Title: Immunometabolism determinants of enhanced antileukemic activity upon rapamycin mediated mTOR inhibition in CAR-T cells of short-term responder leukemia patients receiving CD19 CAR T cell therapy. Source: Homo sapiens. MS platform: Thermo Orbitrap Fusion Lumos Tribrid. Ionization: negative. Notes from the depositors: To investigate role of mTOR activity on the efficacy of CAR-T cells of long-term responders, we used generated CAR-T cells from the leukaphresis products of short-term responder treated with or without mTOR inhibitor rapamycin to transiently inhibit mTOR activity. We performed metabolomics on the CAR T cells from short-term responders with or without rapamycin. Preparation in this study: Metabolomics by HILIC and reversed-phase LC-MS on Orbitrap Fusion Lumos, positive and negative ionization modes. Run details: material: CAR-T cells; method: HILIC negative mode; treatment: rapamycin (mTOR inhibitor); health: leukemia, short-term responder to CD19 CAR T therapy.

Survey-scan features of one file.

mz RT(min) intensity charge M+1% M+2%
194.906 0.06 1.9e5 - - -
305.023 0.06 1.9e5 - - -
241.217 0.06 1.8e5 - - -
117.019 0.06 1.6e5 - - -
199.170 0.06 1.3e5 - - -
174.887 0.06 1.1e5 - - -
146.025 0.06 1.1e5 - - -
173.053 0.06 1.0e5 - - -
128.035 0.06 8.9e4 - - -
157.012 0.06 8.1e4 - - -
136.863 0.06 7.4e4 - - -
447.271 0.06 6.9e4 - - -
327.987 0.06 6.7e4 - - -
213.186 0.06 6.5e4 - - -
116.035 0.06 5.6e4 - - -
204.924 0.06 5.6e4 - - -
154.996 0.06 5.1e4 - - -
153.031 0.06 4.9e4 - - -
126.020 0.06 4.4e4 - - -
72.993 0.07 4.1e5 - - -
269.249 0.07 3.7e5 1 19 -
115.077 0.07 2.9e5 - - -
379.252 0.07 2.6e5 1 25 -
351.221 0.07 2.1e5 - - -
157.123 0.07 1.8e5 - - -
143.108 0.07 1.6e5 - - -
88.004 0.07 1.5e5 - - -
369.997 0.07 1.4e5 - - -
129.092 0.07 1.3e5 - - -
368.242 0.07 9.7e4 - - -
157.971 0.07 9.1e4 - - -
171.139 0.07 7.8e4 - - -
202.906 0.07 7.2e4 - - -
77.055 0.07 6.8e4 - - -
162.940 0.07 6.0e4 - - -
159.986 0.07 5.4e4 - - -
312.299 0.07 5.3e4 - - -
185.155 0.07 4.6e4 - - -
208.984 0.07 4.6e4 - - -
148.970 0.07 4.6e4 - - -
290.969 0.08 4.0e5 - - -
257.947 0.08 2.5e5 - - -
243.917 0.08 1.9e5 - - -
372.972 0.08 1.8e5 1 24 -
231.944 0.08 1.3e5 - - -
256.846 0.08 1.0e5 - - -
146.046 0.08 8.3e4 - - -
198.932 0.08 7.2e4 - - -
162.914 0.08 6.5e4 - - -
286.884 0.08 6.1e4 - - -
212.911 0.08 5.9e4 - - -
244.965 0.08 5.0e4 - - -
266.925 0.08 4.3e4 - - -
209.949 0.09 7.0e4 - - -
116.010 0.09 6.8e4 - - -
181.026 0.09 5.4e4 - - -
141.024 0.09 5.0e4 - - -
166.984 0.09 4.8e4 - - -
282.252 0.09 4.7e4 - - -
199.851 0.09 4.2e4 - - -
191.020 0.10 2.3e5 - - -
181.947 0.10 2.3e5 - - -
178.973 0.10 2.3e5 - - -
96.960 0.10 2.2e5 - - -
236.971 0.10 1.9e5 - - -
240.970 0.10 1.2e5 - - -
154.991 0.10 5.7e4 - - -
288.010 0.10 5.2e4 - - -
283.279 0.10 5.1e4 - - -
160.936 0.11 2.2e5 - - -
232.975 0.11 2.1e5 - - -
174.947 0.11 2.0e5 - - -
243.899 0.11 1.1e5 - - -
299.006 0.11 8.8e4 - - -
378.154 0.11 6.2e4 - - -
346.056 0.11 6.1e4 - - -
303.855 0.11 4.5e4 - - -
245.895 0.11 4.2e4 - - -
216.854 0.12 2.6e5 - - -
92.975 0.12 1.1e5 - - -
268.942 0.12 9.6e4 - - -
217.854 0.12 7.0e4 - - -
222.952 0.12 4.3e4 - - -
201.026 0.13 2.5e5 - - -
219.978 0.13 1.1e5 - - -
225.927 0.13 9.7e4 - - -
254.961 0.13 8.6e4 - - -
202.026 0.13 7.1e4 - - -
235.974 0.13 4.5e4 - - -
203.023 0.13 4.4e4 - - -
234.976 0.14 4.9e5 - - -
196.895 0.14 2.0e5 - - -
265.929 0.14 9.3e4 - - -
242.966 0.14 7.4e4 - - -
159.965 0.14 7.3e4 - - -
314.928 0.14 7.3e4 - - -
281.873 0.14 7.1e4 - - -
245.944 0.14 6.0e4 - - -
198.983 0.14 5.4e4 - - -
243.931 0.15 5.4e4 - - -
299.958 0.15 4.8e4 - - -
356.172 0.16 1.2e5 - - -
192.959 0.16 4.4e4 - - -
217.960 0.17 6.7e4 - - -
124.002 0.17 5.4e4 - - -
238.913 0.18 6.0e4 - - -
215.960 0.18 5.0e4 - - -
88.988 0.19 9.3e4 - - -
305.082 0.19 8.1e4 - - -
114.921 0.19 5.1e4 - - -
291.970 0.21 5.6e4 - - -
88.015 0.23 1.0e5 - - -
120.057 0.23 6.4e4 - - -
114.920 0.23 4.7e4 - - -
133.014 0.23 4.5e4 - - -
410.162 0.25 5.4e4 - - -
113.994 0.27 2.9e5 - - -
112.989 0.27 1.0e5 - - -
152.035 0.28 5.6e4 - - -
160.908 0.29 7.3e4 - - -
213.056 0.29 6.3e4 - - -
128.983 0.29 4.5e4 - - -
116.933 0.30 1.4e5 - - -
116.935 0.30 9.1e4 - - -
112.990 0.31 1.3e5 - - -
288.024 0.31 4.5e4 - - -
94.981 0.32 4.3e5 - - -
136.991 0.33 1.1e5 - - -
114.920 0.33 5.1e4 - - -
158.931 0.33 4.8e4 - - -
156.001 0.35 1.1e5 - - -
156.005 0.35 6.5e4 - - -
131.032 0.35 5.3e4 - - -
113.994 0.38 2.8e5 - - -
89.021 0.38 1.4e5 - - -
114.020 0.38 1.3e5 - - -
160.911 0.38 9.4e4 - - -
113.024 0.38 8.2e4 - - -
158.947 0.38 6.5e4 - - -
396.147 0.38 4.5e4 - - -
234.921 0.39 5.3e4 - - -
112.993 0.39 5.1e4 - - -
122.025 0.41 6.6e4 - - -
112.990 0.42 1.3e5 - - -
116.933 0.42 1.2e5 - - -
232.925 0.43 2.5e5 - - -
135.971 0.43 8.2e4 - - -
292.891 0.43 4.9e4 - - -
113.994 0.44 2.8e5 - - -
173.004 0.44 7.7e4 - - -
134.895 0.45 4.8e5 - - -
94.981 0.45 4.5e5 - - -
223.798 0.45 5.1e4 - - -
129.031 0.46 1.2e5 - - -
112.982 0.47 8.9e4 - - -
288.029 0.48 4.2e4 - - -
120.020 0.49 5.3e4 - - -
292.946 0.49 4.7e4 - - -
95.025 0.50 1.1e5 - - -
351.135 0.50 5.8e4 - - -
114.921 0.50 5.3e4 - - -
244.976 0.50 4.6e4 - - -
116.936 0.50 4.5e4 - - -
98.976 0.50 4.3e4 - - -
112.989 0.51 1.4e5 - - -
113.994 0.52 2.7e5 - - -
256.961 0.53 1.3e5 - - -
287.970 0.53 5.2e4 - - -
329.153 0.54 8.0e4 - - -
310.902 0.54 4.2e4 - - -
112.993 0.55 4.6e4 - - -
116.932 0.55 1.3e5 - - -
213.186 0.55 4.4e4 - - -
158.933 0.56 6.8e4 - - -
94.981 0.57 4.5e5 - - -
114.920 0.57 4.5e4 - - -
112.982 0.58 1.0e5 - - -
126.905 0.58 4.5e4 - - -
122.084 0.60 4.6e4 - - -
91.030 0.61 4.2e4 - - -
158.946 0.62 7.8e4 - - -
405.268 0.64 4.7e4 - - -
112.982 0.67 1.1e5 - - -
116.924 0.67 9.8e4 - - -
215.129 0.67 6.3e4 - - -
313.239 0.67 5.6e4 - - -
375.179 0.68 1.2e5 - - -
257.176 0.68 5.5e4 - - -
114.920 0.68 4.6e4 - - -
156.998 0.69 7.7e4 - - -
298.247 0.69 5.3e4 - - -
174.954 0.69 5.0e4 - - -
283.963 0.69 4.3e4 - - -
286.888 0.71 4.5e4 - - -
182.998 0.71 4.2e4 - - -
323.961 0.72 9.3e4 - - -
116.935 0.75 4.5e4 - - -
263.940 0.76 4.5e5 - - -
196.994 0.76 1.8e5 - - -
291.200 0.76 7.6e4 - - -
